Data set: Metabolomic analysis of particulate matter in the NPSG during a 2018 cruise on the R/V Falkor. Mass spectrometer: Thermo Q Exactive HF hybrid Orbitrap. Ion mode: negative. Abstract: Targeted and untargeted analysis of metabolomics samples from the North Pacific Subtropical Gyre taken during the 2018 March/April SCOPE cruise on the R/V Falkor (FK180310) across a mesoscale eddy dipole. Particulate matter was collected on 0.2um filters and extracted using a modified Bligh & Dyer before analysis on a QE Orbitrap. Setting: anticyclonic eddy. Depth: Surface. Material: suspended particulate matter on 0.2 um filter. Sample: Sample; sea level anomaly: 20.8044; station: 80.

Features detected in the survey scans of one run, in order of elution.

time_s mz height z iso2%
5 72.008 5.7e5 - -
5 124.014 5.3e5 - -
5 115.920 4.6e5 - -
5 141.020 4.2e5 - -
5 73.016 4.1e5 - -
5 88.003 3.4e5 - -
5 148.014 3.2e5 - -
5 87.019 2.9e5 - -
5 211.062 2.6e5 - -
5 128.034 2.4e5 - -
5 115.003 2.0e5 - -
8 400.868 3.7e5 - -
8 80.011 3.2e5 - -
9 65.013 5.1e5 - -
9 195.905 3.0e5 - -
10 80.916 3.4e5 - -
10 117.018 2.9e5 - -
10 227.375 1.8e5 - -
11 114.935 5.4e5 - -
11 61.027 3.6e5 - -
11 111.044 1.3e5 - -
11 285.135 1.2e5 - -
12 60.869 5.8e5 - -
12 61.017 2.9e5 - -
12 278.133 1.4e5 - -
12 329.161 1.1e5 - -
12 229.144 1.1e5 - -
12 199.134 1.1e5 - -
12 200.173 9.3e4 - -
13 127.039 2.6e5 - -
13 138.066 2.5e5 - -
13 114.018 1.9e5 - -
14 82.029 5.2e5 - -
14 82.040 5.0e5 - -
14 81.045 3.3e5 - -
14 111.055 2.6e5 - -
14 163.062 2.0e5 - -
14 97.040 1.7e5 - -
14 96.056 1.7e5 - -
14 101.023 1.5e5 - -
14 331.140 1.4e5 - -
14 393.213 1.2e5 - -
14 227.201 1.0e5 - -
15 60.947 3.0e5 - -
15 61.027 2.2e5 - -
15 287.114 1.4e5 - -
16 84.008 1.4e5 - -
17 60.956 2.6e5 - -
18 227.371 1.9e5 - -
18 60.979 1.7e5 - -
20 61.003 2.4e5 - -
20 122.060 1.1e5 - -
20 166.957 9.6e4 - -
22 60.974 1.9e5 - -
24 165.019 1.7e5 - -
24 349.187 1.2e5 - -
24 89.023 1.1e5 - -
25 73.028 3.6e5 - -
25 227.366 1.9e5 - -
25 125.035 1.8e5 - -
25 227.092 1.6e5 - -
25 117.055 1.2e5 - -
25 131.035 2.2e5 - -
27 61.009 1.5e5 - -
27 245.139 1.2e5 - -
27 215.165 1.5e5 - -
28 375.203 2.0e5 - -
28 363.166 1.5e5 - -
28 287.114 1.3e5 - -
30 61.017 3.4e5 - -
31 261.098 1.1e5 - -
31 101.034 9.3e4 - -
32 227.363 2.2e5 - -
32 119.034 1.3e5 - -
33 61.004 1.4e5 - -
34 103.039 1.3e5 - -
34 231.124 1.3e5 - -
35 72.008 1.3e5 - -
35 123.044 1.2e5 - -
35 96.008 8.5e4 - -
35 255.196 7.9e4 - -
36 92.024 5.5e5 - -
36 82.040 5.5e5 - -
36 68.013 5.0e5 - -
36 82.029 4.8e5 - -
36 120.056 4.8e5 - -
36 136.051 4.3e5 - -
36 171.067 4.1e5 - -
36 66.009 3.9e5 - -
36 148.051 3.9e5 - -
36 65.997 3.7e5 - -
36 111.055 3.0e5 - -
36 124.051 2.4e5 - -
36 147.067 2.4e5 - -
36 122.035 2.2e5 - -
36 186.078 2.0e5 - -
36 99.019 1.9e5 - -
36 96.056 1.9e5 - -
36 108.055 1.6e5 - -
36 125.035 1.2e5 - -
